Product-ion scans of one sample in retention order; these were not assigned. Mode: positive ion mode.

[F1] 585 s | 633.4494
```
• 559.2760|999
• 226.9502|891
• 362.9230|807
• 619.2864|742
• 430.9079|664
• 498.9003|604
• 560.2701|586
• 631.4388|568
• 588.2633|395
• 587.2648|353
• 245.1586|335
• 352.7484|335
• 569.3007|335
• 221.1328|329
• 536.3547|323
• 549.2885|323
• 123.0833|317
• 425.2228|317
```

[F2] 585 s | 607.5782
```
• 547.2734|999
• 460.2221|247
• 605.4052|229
• 575.2687|216
• 461.2372|213
• 371.1051|207
• 548.2744|207
• 200.9546|195
• 470.3686|192
• 604.3645|182
• 506.2727|161
• 400.9899|158
• 336.9431|155
• 364.1772|148
• 382.1636|145
• 199.0917|142
• 430.9073|142
• 493.2695|142
```

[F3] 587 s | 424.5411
```
• 364.3213|999
• 142.0840|537
• 346.3096|312
• 365.3235|307
• 382.3317|276
• 202.1057|165
• 406.3314|145
• 160.0951|112
• 102.0543|102
• 360.2059|99
• 383.3380|91
• 366.3287|75
• 289.2532|71
• 118.0841|70
• 101.0593|64
• 347.3117|63
• 408.3327|50
• 407.3337|48
```

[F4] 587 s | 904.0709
```
• 480.3128|999
• 481.3163|241
• 446.3252|209
• 420.2912|117
• 482.3137|65
• 447.3259|57
```

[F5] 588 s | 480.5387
```
• 420.2908|999
• 356.2975|366
• 421.2938|239
• 398.3091|174
• 357.3023|173
• 422.2913|110
```

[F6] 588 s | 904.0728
```
• 480.3126|999
• 481.3159|229
• 446.3246|190
• 420.2915|82
• 482.3133|59
• 447.3272|47
```

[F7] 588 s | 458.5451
```
• 398.3095|999
• 356.2971|739
• 416.3185|546
• 399.3123|423
• 192.0670|231
• 357.3006|174
• 417.3218|147
• 150.0573|108
• 174.0584|106
• 400.3053|86
• 132.0458|64
• 374.3119|56
• 375.3122|56
• 358.3114|49
• 418.3168|45
• 193.0714|42
```

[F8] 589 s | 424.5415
```
• 364.3209|999
• 382.3304|215
• 289.2542|207
• 346.3099|184
• 406.3326|177
• 142.0842|163
• 202.1051|103
• 365.3239|102
• 102.0531|87
• 347.3165|76
• 383.3341|70
• 341.1973|57
• 160.0958|56
• 123.1135|54
• 290.2587|54
• 118.0861|54
• 128.0678|54
• 359.2082|53
```

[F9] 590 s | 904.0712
```
• 480.3120|999
• 446.3241|277
• 481.3129|262
• 623.2856|115
• 482.3124|111
• 420.2903|100
• 901.5862|94
• 447.3269|76
• 622.2819|42
```

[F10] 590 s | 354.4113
```
• 352.3557|999
• 294.2254|167
• 154.0853|148
• 213.1612|148
• 352.2853|148
• 212.2037|145
• 119.0133|142
• 111.1155|139
• 236.2395|135
• 235.1263|129
• 172.0440|123
• 285.2666|120
• 112.0212|113
• 254.2446|113
• 331.2998|95
```

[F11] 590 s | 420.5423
```
• 338.3409|999
• 286.1276|281
• 262.1572|267
• 361.1075|263
• 251.0820|253
• 271.0977|244
• 187.0914|234
• 339.3379|230
• 340.3528|225
• 104.1152|220
• 275.1587|220
• 194.0373|216
• 210.1076|216
• 289.2415|216
• 149.0233|211
• 199.0890|211
• 213.1119|211
• 216.9166|211
```

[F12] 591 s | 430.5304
```
• 226.9512|999
• 348.3220|292
• 313.3090|191
• 338.3401|191
• 349.3277|174
• 311.2920|162
• 291.2054|156
• 125.0797|153
• 279.1705|141
• 395.3264|141
• 368.2406|136
• 126.0898|133
• 158.9615|133
• 222.7576|133
• 296.0878|127
• 153.1632|121
• 155.0849|121
• 159.1199|115
```

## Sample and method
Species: Cyanobacteria
Instrument: maXis
Preparation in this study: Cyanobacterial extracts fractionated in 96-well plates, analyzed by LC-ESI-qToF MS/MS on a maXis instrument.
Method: LC-ESI-qToF MS/MS, maXis
Study: Cyanobacteria
MassIVE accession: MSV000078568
